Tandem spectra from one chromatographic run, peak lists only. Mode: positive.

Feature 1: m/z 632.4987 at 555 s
79.055 / 3
81.070 / 4
82.065 / 4
83.086 / 5
91.904 / 2
93.070 / 4
95.086 / 4
97.101 / 4
107.086 / 3
109.101 / 2
121.101 / 3
124.006 / 21
135.117 / 5
136.062 / 9
138.022 / 3
150.022 / 15
152.950 / 2
264.269 / 68
346.242 / 100
364.253 / 18
378.266 / 2
394.881 / 3
438.061 / 2
439.743 / 2
531.774 / 2
596.471 / 4
614.482 / 16

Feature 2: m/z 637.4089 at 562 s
80.940 / 1
91.905 / 2
145.028 / 2
168.954 / 3
177.054 / 3
178.059 / 2
303.191 / 13
303.270 / 1
363.196 / 2
379.189 / 37
397.201 / 2
612.670 / 2
637.409 / 100

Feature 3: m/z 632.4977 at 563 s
81.070 / 4
82.066 / 4
83.086 / 4
84.045 / 2
93.070 / 3
95.086 / 4
97.101 / 3
107.086 / 2
121.029 / 97
121.102 / 3
124.006 / 7
135.117 / 3
150.022 / 14
178.050 / 8
264.269 / 76
346.242 / 100
364.252 / 4
596.471 / 4
614.482 / 9

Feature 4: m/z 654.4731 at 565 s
91.905 / 3
264.269 / 15
308.256 / 7
309.240 / 3
330.278 / 2
368.224 / 23
381.968 / 2
386.235 / 3
538.499 / 4
554.490 / 6
556.507 / 100
572.506 / 4
636.466 / 25

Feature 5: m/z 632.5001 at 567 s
82.065 / 3
95.086 / 2
97.101 / 2
121.029 / 100
124.006 / 3
150.022 / 10
178.050 / 9
264.269 / 46
346.242 / 64
596.473 / 2
614.497 / 7

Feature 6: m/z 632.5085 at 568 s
121.029 / 100
150.022 / 5
178.050 / 8
264.269 / 28
346.242 / 37
614.513 / 6

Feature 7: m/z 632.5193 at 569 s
121.029 / 100
150.022 / 3
178.050 / 8
264.269 / 12
346.242 / 14
614.514 / 4

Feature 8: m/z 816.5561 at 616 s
91.904 / 11
130.999 / 5
163.112 / 6
175.112 / 55
210.754 / 6
225.091 / 11
245.300 / 5
269.154 / 63
281.154 / 34
319.133 / 15
325.217 / 80
337.217 / 100
368.398 / 6
375.196 / 32
386.668 / 6
413.275 / 7
425.176 / 39
431.260 / 34
481.237 / 9
487.319 / 28

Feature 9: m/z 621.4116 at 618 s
88.005 / 1
91.906 / 2
97.102 / 1
99.044 / 1
121.029 / 25
122.032 / 4
150.055 / 1
167.122 / 1
178.050 / 4
287.196 / 3
328.231 / 1
356.734 / 1
379.189 / 20
437.419 / 4
480.780 / 1
501.470 / 2
539.891 / 1
557.434 / 1
589.466 / 3
607.240 / 1
621.414 / 100

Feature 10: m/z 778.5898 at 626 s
121.029 / 100
178.050 / 11
595.580 / 3
613.593 / 2
614.514 / 16
778.582 / 2

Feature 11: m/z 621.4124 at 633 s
103.067 / 2
142.939 / 4
379.189 / 24
420.772 / 2
621.414 / 100

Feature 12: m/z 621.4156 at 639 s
75.051 / 2
93.083 / 2
102.905 / 2
103.973 / 3
142.938 / 12
203.028 / 3
287.195 / 3
379.190 / 24
621.413 / 100

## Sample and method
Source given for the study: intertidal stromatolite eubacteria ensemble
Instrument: Q Exactive
Preparation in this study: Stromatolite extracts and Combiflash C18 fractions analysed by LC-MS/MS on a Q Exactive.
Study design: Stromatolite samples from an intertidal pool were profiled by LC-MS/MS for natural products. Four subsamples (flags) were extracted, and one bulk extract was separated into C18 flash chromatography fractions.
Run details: setting: intertidal pool
Study: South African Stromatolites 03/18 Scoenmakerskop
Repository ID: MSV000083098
